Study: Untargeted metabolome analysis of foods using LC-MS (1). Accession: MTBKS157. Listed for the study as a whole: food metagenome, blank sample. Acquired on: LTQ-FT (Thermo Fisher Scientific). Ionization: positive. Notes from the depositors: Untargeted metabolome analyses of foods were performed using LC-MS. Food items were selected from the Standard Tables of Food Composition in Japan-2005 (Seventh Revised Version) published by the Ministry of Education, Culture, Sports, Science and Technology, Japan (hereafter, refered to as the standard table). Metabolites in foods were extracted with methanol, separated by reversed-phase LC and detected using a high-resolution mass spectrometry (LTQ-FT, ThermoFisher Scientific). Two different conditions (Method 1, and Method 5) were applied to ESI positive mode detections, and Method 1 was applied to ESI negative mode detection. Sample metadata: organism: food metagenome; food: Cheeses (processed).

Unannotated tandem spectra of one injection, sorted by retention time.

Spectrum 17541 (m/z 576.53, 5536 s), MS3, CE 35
peak_list = [(163.291, 6), (171.194, 5), (175.051, 12), (177.427, 5), (179.176, 5), (189.230, 6), (199.320, 4), (203.040, 4), (221.038, 5), (229.210, 5), (235.260, 7), (237.296, 6), (238.665, 4), (239.270, 53), (240.362, 4), (245.289, 23), (263.207, 100), (265.134, 5), (277.081, 6), (291.517, 4), (297.333, 13), (301.257, 14), (313.465, 11), (319.412, 81), (335.280, 7), (389.458, 6), (483.862, 9), (501.575, 43)]

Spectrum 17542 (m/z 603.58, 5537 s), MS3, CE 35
peak_list = [(172.295, 13), (182.067, 26), (185.282, 20), (189.097, 26), (210.089, 16), (213.238, 17), (214.252, 16), (227.343, 16), (236.380, 24), (247.354, 29), (248.300, 37), (263.104, 33), (264.554, 42), (265.326, 100), (266.417, 26), (267.310, 22), (319.077, 33), (320.303, 33), (321.309, 23), (323.617, 12), (339.242, 76), (340.251, 16), (341.419, 21), (387.460, 13), (389.535, 25), (511.444, 26), (529.541, 68), (585.806, 10)]

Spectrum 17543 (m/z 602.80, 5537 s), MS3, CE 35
peak_list = [(163.404, 9), (171.212, 7), (193.231, 28), (217.230, 16), (234.324, 11), (248.368, 9), (251.124, 7), (264.320, 21), (265.459, 100), (266.493, 15), (267.326, 23), (275.092, 6), (292.444, 13), (319.086, 12), (319.835, 18), (320.464, 11), (321.862, 20), (336.424, 15), (338.289, 11), (341.387, 16), (348.219, 13), (402.609, 10), (437.343, 5), (456.527, 6), (493.316, 9), (510.623, 13), (528.527, 32), (529.890, 17)]

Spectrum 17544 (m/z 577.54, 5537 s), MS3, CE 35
peak_list = [(179.157, 9), (180.107, 8), (185.979, 9), (199.449, 19), (219.221, 15), (227.218, 9), (229.173, 10), (234.916, 14), (240.042, 56), (241.118, 12), (243.368, 16), (246.278, 17), (249.220, 14), (263.287, 89), (264.309, 26), (265.310, 100), (274.539, 14), (302.259, 7), (313.159, 10), (314.265, 10), (319.509, 32), (320.302, 31), (321.376, 30), (501.706, 8), (502.614, 56), (503.394, 15), (520.468, 7), (521.741, 18)]

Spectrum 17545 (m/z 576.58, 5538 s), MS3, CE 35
peak_list = [(172.207, 8), (177.160, 6), (185.282, 8), (187.248, 8), (189.217, 11), (203.148, 10), (213.219, 13), (221.394, 8), (239.159, 23), (240.099, 15), (245.333, 24), (246.383, 12), (263.217, 39), (264.348, 50), (265.210, 6), (291.333, 9), (295.252, 7), (311.242, 9), (318.698, 12), (320.178, 56), (322.462, 15), (336.564, 12), (456.515, 8), (483.540, 8), (484.924, 7), (501.444, 16), (502.652, 100), (520.436, 27)]

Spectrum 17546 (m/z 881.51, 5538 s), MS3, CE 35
peak_list = [(263.050, 16), (345.165, 27), (367.513, 16), (499.614, 100), (529.577, 85), (689.550, 72), (748.978, 39)]

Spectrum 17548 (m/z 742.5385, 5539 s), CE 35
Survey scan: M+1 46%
peak_list = [(601.519, 100)]

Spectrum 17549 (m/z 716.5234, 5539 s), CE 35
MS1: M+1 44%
peak_list = [(575.533, 100)]

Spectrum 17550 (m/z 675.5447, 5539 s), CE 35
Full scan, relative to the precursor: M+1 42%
peak_list = [(243.126, 1), (490.569, 1), (500.329, 1), (531.678, 2), (598.370, 6), (613.628, 3), (631.540, 1), (656.980, 24), (657.606, 100)]

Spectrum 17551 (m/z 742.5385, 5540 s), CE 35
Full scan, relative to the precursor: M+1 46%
peak_list = [(601.495, 8), (602.701, 33), (603.572, 100)]

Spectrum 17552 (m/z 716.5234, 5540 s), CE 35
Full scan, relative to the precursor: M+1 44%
peak_list = [(575.534, 100), (576.539, 16)]

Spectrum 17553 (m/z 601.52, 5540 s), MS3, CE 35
peak_list = [(177.096, 3), (179.139, 5), (187.964, 5), (189.281, 7), (192.924, 3), (221.296, 5), (241.256, 6), (245.310, 18), (247.233, 27), (261.311, 4), (263.244, 44), (265.300, 100), (273.252, 6), (285.239, 4), (301.440, 3), (319.296, 69), (321.320, 9), (323.379, 5), (335.579, 6), (337.350, 8), (339.340, 5), (415.474, 7), (429.583, 4), (491.451, 4), (509.626, 11), (527.435, 42), (545.548, 4), (583.960, 5)]

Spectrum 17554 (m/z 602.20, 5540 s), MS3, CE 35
peak_list = [(175.137, 10), (177.076, 11), (189.086, 13), (191.166, 19), (205.095, 6), (207.059, 5), (212.915, 6), (227.177, 8), (229.104, 5), (233.271, 6), (243.204, 10), (245.374, 16), (247.139, 18), (249.215, 6), (263.169, 100), (265.207, 60), (283.643, 9), (301.398, 8), (319.317, 96), (321.375, 7), (339.524, 5), (413.519, 9), (431.503, 5), (435.159, 5), (445.920, 9), (509.603, 14), (527.597, 38), (565.883, 8)]

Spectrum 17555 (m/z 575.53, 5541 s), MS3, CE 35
peak_list = [(163.002, 3), (165.169, 5), (174.956, 24), (189.023, 3), (191.433, 11), (203.148, 12), (215.267, 4), (217.377, 8), (221.257, 12), (235.273, 6), (239.078, 60), (241.244, 8), (245.287, 38), (249.210, 7), (263.191, 100), (265.496, 4), (273.459, 3), (279.375, 7), (297.567, 3), (313.133, 15), (319.383, 80), (335.548, 4), (389.458, 7), (403.545, 10), (441.755, 4), (465.342, 3), (483.695, 13), (501.499, 59)]

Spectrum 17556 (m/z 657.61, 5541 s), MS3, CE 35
peak_list = [(184.133, 12), (226.262, 2), (264.345, 4), (389.531, 4), (435.360, 3), (474.603, 53), (598.426, 100)]

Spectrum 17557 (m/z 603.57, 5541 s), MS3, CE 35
peak_list = [(178.225, 28), (190.710, 22), (191.975, 11), (206.058, 13), (235.329, 33), (236.156, 9), (260.380, 22), (261.010, 15), (263.441, 11), (264.144, 31), (265.323, 100), (266.266, 63), (267.408, 33), (278.307, 10), (284.390, 12), (302.356, 8), (319.294, 19), (320.492, 89), (321.426, 49), (323.559, 10), (339.348, 12), (340.552, 30), (417.365, 8), (419.866, 9), (511.782, 10), (528.228, 30), (529.585, 95), (585.968, 15)]

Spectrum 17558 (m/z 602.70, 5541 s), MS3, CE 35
peak_list = [(176.117, 17), (206.218, 12), (235.347, 18), (247.282, 6), (263.123, 68), (264.475, 11), (265.503, 77), (266.213, 11), (273.449, 32), (320.054, 9), (322.582, 30), (340.586, 100), (412.870, 29), (528.570, 42), (529.736, 90)]

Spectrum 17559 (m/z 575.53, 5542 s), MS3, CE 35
peak_list = [(163.155, 11), (175.145, 28), (177.196, 14), (185.222, 5), (189.146, 24), (194.776, 4), (203.210, 5), (213.182, 5), (215.064, 5), (217.160, 5), (221.172, 10), (235.000, 7), (237.360, 7), (239.083, 81), (245.244, 35), (255.396, 20), (263.177, 99), (265.222, 13), (277.288, 5), (283.247, 4), (297.214, 16), (301.455, 17), (313.276, 6), (319.323, 100), (335.399, 7), (483.511, 5), (501.542, 65), (519.281, 11)]

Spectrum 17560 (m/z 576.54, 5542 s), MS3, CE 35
peak_list = [(175.068, 20), (185.131, 5), (189.245, 12), (198.994, 9), (213.072, 10), (215.341, 7), (217.164, 11), (221.053, 14), (235.088, 7), (239.172, 51), (243.388, 4), (245.291, 26), (249.167, 10), (263.221, 100), (264.266, 17), (275.184, 8), (277.328, 8), (297.517, 11), (313.186, 8), (319.242, 97), (320.003, 6), (335.313, 9), (340.870, 5), (466.769, 5), (483.312, 7), (501.692, 36), (502.731, 11), (519.363, 11)]

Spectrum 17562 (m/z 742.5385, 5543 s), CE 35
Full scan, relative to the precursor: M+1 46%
peak_list = [(601.618, 100)]

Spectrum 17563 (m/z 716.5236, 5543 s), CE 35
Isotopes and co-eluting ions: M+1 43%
peak_list = [(575.519, 100)]

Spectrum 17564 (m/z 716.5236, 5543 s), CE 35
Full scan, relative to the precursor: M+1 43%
peak_list = [(575.528, 100), (576.515, 47)]

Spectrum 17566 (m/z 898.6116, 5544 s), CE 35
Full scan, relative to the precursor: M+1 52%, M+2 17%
peak_list = [(265.108, 2), (279.003, 1), (291.264, 7), (309.159, 4), (317.174, 2), (335.160, 5), (343.052, 2), (353.085, 4), (397.222, 2), (423.084, 1), (441.189, 3), (469.342, 1), (485.178, 4), (495.336, 1), (510.994, 2), (513.353, 2), (529.312, 2), (573.121, 2), (617.239, 3), (661.396, 2), (687.258, 2), (705.213, 2), (749.069, 2), (755.357, 2), (793.390, 4), (837.459, 4), (880.792, 8), (881.451, 100)]

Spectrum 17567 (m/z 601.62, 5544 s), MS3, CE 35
peak_list = [(175.114, 5), (177.192, 6), (185.127, 7), (189.174, 11), (191.256, 9), (199.130, 3), (203.248, 4), (209.079, 6), (221.157, 2), (229.168, 2), (245.406, 14), (247.284, 17), (256.999, 3), (263.199, 49), (265.279, 100), (277.471, 2), (291.466, 3), (301.377, 3), (319.364, 30), (321.285, 13), (323.335, 2), (335.410, 5), (337.375, 5), (339.475, 5), (429.523, 4), (509.789, 11), (527.670, 35), (565.620, 3)]

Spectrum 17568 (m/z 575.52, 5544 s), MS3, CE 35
peak_list = [(167.133, 4), (175.051, 15), (185.104, 5), (189.169, 12), (199.520, 3), (203.264, 6), (217.447, 4), (221.193, 4), (235.308, 4), (237.379, 3), (238.721, 10), (239.347, 38), (245.289, 31), (249.111, 5), (257.244, 8), (263.256, 100), (265.254, 5), (279.189, 5), (297.431, 4), (301.362, 12), (311.090, 5), (313.424, 6), (319.289, 70), (403.872, 3), (473.477, 5), (483.594, 6), (501.521, 27), (519.699, 9)]

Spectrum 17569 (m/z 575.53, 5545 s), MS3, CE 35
peak_list = [(173.170, 5), (175.194, 10), (177.137, 6), (178.973, 5), (189.054, 9), (190.957, 15), (199.119, 5), (219.353, 5), (221.252, 7), (225.127, 5), (235.174, 14), (237.234, 6), (239.131, 57), (245.282, 32), (249.297, 5), (263.255, 100), (265.390, 6), (277.254, 6), (280.009, 5), (301.350, 7), (313.318, 8), (319.316, 72), (333.162, 4), (337.217, 4), (361.395, 4), (483.467, 7), (501.594, 28), (519.576, 15)]

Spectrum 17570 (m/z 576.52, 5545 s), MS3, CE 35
peak_list = [(173.075, 5), (175.138, 20), (176.996, 12), (188.970, 10), (193.025, 5), (209.302, 7), (213.127, 4), (217.374, 6), (221.252, 12), (239.190, 42), (245.181, 28), (249.248, 16), (255.283, 5), (261.465, 5), (263.235, 100), (265.485, 5), (277.367, 5), (297.417, 6), (301.317, 10), (313.256, 9), (319.307, 97), (335.344, 6), (337.389, 6), (473.270, 6), (483.536, 8), (501.633, 42), (502.787, 10), (519.635, 11)]

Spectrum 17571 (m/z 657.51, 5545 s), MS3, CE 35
peak_list = [(184.050, 15), (236.281, 8), (421.058, 1), (474.604, 34), (598.525, 100), (633.406, 6)]

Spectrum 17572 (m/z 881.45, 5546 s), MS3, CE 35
peak_list = [(275.864, 21), (291.226, 11), (306.736, 7), (317.469, 19), (333.425, 11), (491.043, 10), (513.352, 51), (557.058, 15), (650.006, 13), (689.486, 13), (749.432, 18), (755.207, 24), (793.445, 100), (837.444, 11), (863.154, 9)]

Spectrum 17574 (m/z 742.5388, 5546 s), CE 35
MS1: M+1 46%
peak_list = [(601.534, 100)]

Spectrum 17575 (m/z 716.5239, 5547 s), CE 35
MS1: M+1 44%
peak_list = [(575.592, 100)]

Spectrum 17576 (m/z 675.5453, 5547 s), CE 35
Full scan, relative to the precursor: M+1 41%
peak_list = [(391.127, 2), (415.499, 1), (438.144, 1), (492.336, 2), (513.457, 1), (534.123, 1), (535.601, 2), (598.518, 8), (657.462, 100), (658.440, 20)]

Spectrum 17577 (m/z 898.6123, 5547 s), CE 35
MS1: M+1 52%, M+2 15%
peak_list = [(238.933, 2), (264.750, 2), (274.989, 3), (279.138, 1), (291.234, 4), (309.088, 3), (315.323, 2), (317.370, 4), (334.981, 3), (353.097, 1), (361.023, 2), (397.036, 1), (441.172, 3), (448.313, 1), (465.181, 3), (485.034, 2), (493.447, 1), (513.396, 3), (598.826, 2), (705.272, 2), (755.332, 3), (775.517, 1), (837.753, 3), (881.328, 100), (882.012, 1)]

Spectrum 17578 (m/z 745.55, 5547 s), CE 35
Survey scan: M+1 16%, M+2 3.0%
peak_list = [(601.941, 3), (602.547, 15), (603.742, 19), (604.583, 100)]

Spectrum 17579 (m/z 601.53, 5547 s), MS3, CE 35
peak_list = [(175.229, 6), (177.020, 8), (189.387, 7), (233.350, 4), (235.216, 9), (237.045, 5), (245.271, 16), (247.296, 19), (249.397, 6), (263.282, 75), (265.333, 100), (275.277, 5), (277.291, 6), (301.319, 6), (319.467, 56), (321.405, 17), (323.329, 5), (333.507, 6), (335.484, 9), (339.242, 8), (339.988, 6), (415.617, 4), (419.510, 3), (429.342, 3), (509.606, 7), (527.626, 51), (545.510, 11), (583.666, 3)]

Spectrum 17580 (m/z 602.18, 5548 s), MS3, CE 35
peak_list = [(175.257, 8), (176.987, 3), (185.067, 4), (187.256, 7), (189.294, 6), (191.228, 9), (205.260, 5), (237.318, 4), (245.281, 18), (247.338, 17), (249.281, 10), (257.242, 4), (263.249, 55), (265.266, 100), (301.286, 7), (303.431, 6), (319.328, 63), (321.357, 30), (323.292, 5), (335.301, 4), (339.476, 11), (429.479, 8), (491.808, 4), (509.136, 6), (509.743, 5), (527.596, 38), (545.386, 16), (583.320, 5)]

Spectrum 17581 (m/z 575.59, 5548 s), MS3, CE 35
peak_list = [(171.268, 18), (175.088, 15), (185.234, 4), (189.161, 4), (215.122, 4), (217.087, 3), (221.329, 6), (225.318, 5), (227.254, 8), (235.158, 5), (239.170, 43), (245.189, 17), (249.177, 14), (263.209, 100), (269.357, 6), (277.389, 3), (297.321, 7), (301.189, 6), (311.487, 4), (313.408, 10), (319.310, 45), (321.254, 9), (335.285, 4), (337.468, 3), (361.416, 5), (371.667, 7), (385.269, 5), (501.512, 66)]

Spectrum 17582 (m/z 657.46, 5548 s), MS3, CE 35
peak_list = [(183.705, 3), (236.476, 7), (264.345, 9), (298.705, 5), (474.448, 100), (488.231, 11), (597.974, 24), (598.581, 66), (614.579, 5)]

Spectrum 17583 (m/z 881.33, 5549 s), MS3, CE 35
peak_list = [(308.988, 67), (485.394, 36), (557.039, 100), (755.110, 48), (767.137, 21), (863.408, 76)]

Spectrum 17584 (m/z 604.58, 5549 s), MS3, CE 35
peak_list = [(175.023, 13), (178.179, 7), (236.046, 6), (247.053, 8), (248.260, 54), (249.540, 4), (264.423, 6), (265.360, 100), (266.323, 37), (267.311, 32), (292.302, 6), (304.246, 25), (319.321, 6), (320.525, 5), (321.386, 12), (322.357, 11), (330.234, 7), (337.341, 6), (339.515, 5), (340.471, 15), (416.410, 17), (432.604, 13), (494.727, 21), (527.572, 27), (530.354, 22), (548.880, 3)]

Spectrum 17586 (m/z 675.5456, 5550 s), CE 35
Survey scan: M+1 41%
peak_list = [(221.211, 2), (293.225, 1), (403.268, 1), (419.488, 2), (421.960, 3), (498.850, 1), (534.715, 2), (560.320, 2), (575.984, 2), (588.704, 2), (596.051, 2), (598.563, 1), (599.441, 1), (630.467, 3), (657.477, 100), (658.415, 61)]

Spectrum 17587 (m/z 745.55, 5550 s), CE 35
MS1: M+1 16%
peak_list = [(602.562, 19), (603.817, 30), (604.680, 100), (728.403, 2)]

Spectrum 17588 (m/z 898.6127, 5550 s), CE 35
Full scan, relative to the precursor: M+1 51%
peak_list = [(289.125, 1), (291.319, 7), (292.341, 2), (309.194, 2), (335.214, 5), (353.114, 4), (379.087, 1), (397.065, 2), (425.156, 1), (441.125, 3), (469.408, 2), (485.347, 2), (512.242, 1), (513.437, 3), (529.233, 3), (555.330, 1), (573.426, 2), (617.396, 2), (618.384, 2), (643.083, 2), (661.326, 1), (749.390, 2), (755.394, 3), (793.508, 2), (837.417, 4), (838.253, 2), (881.377, 100), (882.482, 54)]

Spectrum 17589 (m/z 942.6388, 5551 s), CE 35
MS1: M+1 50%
peak_list = [(291.282, 5), (309.115, 5), (317.145, 2), (335.329, 3), (343.412, 4), (352.697, 2), (378.779, 2), (397.273, 2), (423.414, 1), (425.326, 2), (451.084, 1), (474.272, 2), (527.050, 1), (529.440, 1), (555.403, 1), (557.555, 1), (573.315, 1), (599.210, 1), (614.642, 1), (642.921, 2), (643.834, 1), (661.289, 1), (731.428, 3), (775.260, 2), (799.384, 1), (881.377, 2), (924.838, 6), (925.482, 100)]

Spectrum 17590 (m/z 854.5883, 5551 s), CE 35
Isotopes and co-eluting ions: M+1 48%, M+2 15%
peak_list = [(265.073, 1), (279.230, 1), (291.275, 5), (299.320, 1), (309.120, 3), (323.008, 1), (335.238, 4), (353.105, 3), (378.791, 1), (397.267, 3), (441.322, 2), (467.099, 1), (485.422, 2), (511.133, 1), (513.014, 1), (529.273, 3), (573.228, 3), (687.394, 1), (711.260, 3), (749.423, 2), (793.544, 5), (819.245, 1), (837.342, 100)]

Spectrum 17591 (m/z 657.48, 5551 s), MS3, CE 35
peak_list = [(236.303, 10), (474.376, 22), (506.270, 3), (598.507, 100)]

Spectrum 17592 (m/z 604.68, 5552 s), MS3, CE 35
peak_list = [(170.239, 13), (176.101, 17), (237.395, 29), (245.089, 43), (247.664, 20), (248.578, 18), (263.367, 31), (265.129, 100), (266.372, 92), (267.147, 16), (303.446, 19), (319.434, 29), (320.373, 38), (321.559, 18), (322.392, 60), (328.708, 9), (339.361, 52), (340.571, 35), (464.701, 55), (512.556, 58), (530.710, 53), (550.131, 33)]

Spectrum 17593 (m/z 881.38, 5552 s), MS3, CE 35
peak_list = [(334.905, 11), (505.775, 9), (711.109, 68), (740.648, 21), (837.572, 100)]

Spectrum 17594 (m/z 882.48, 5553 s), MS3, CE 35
peak_list = [(264.762, 21), (291.297, 100), (325.270, 26), (335.177, 92), (343.496, 36), (378.809, 15), (395.225, 16), (397.385, 65), (424.414, 40), (441.265, 23), (469.640, 57), (485.208, 62), (512.455, 26), (513.341, 57), (529.231, 58), (554.971, 18), (573.391, 19), (617.559, 36), (618.692, 15), (621.043, 28), (661.299, 39), (689.516, 18), (749.431, 31), (793.387, 57), (794.391, 18), (837.179, 32), (862.990, 27), (863.671, 25)]

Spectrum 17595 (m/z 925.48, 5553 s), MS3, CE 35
peak_list = [(265.076, 37), (387.415, 90), (485.220, 100), (573.471, 35), (837.693, 55)]

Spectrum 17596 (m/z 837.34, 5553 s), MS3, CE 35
peak_list = [(335.130, 37), (485.676, 100), (738.823, 30), (749.306, 26), (793.410, 91), (819.216, 14), (819.968, 43)]
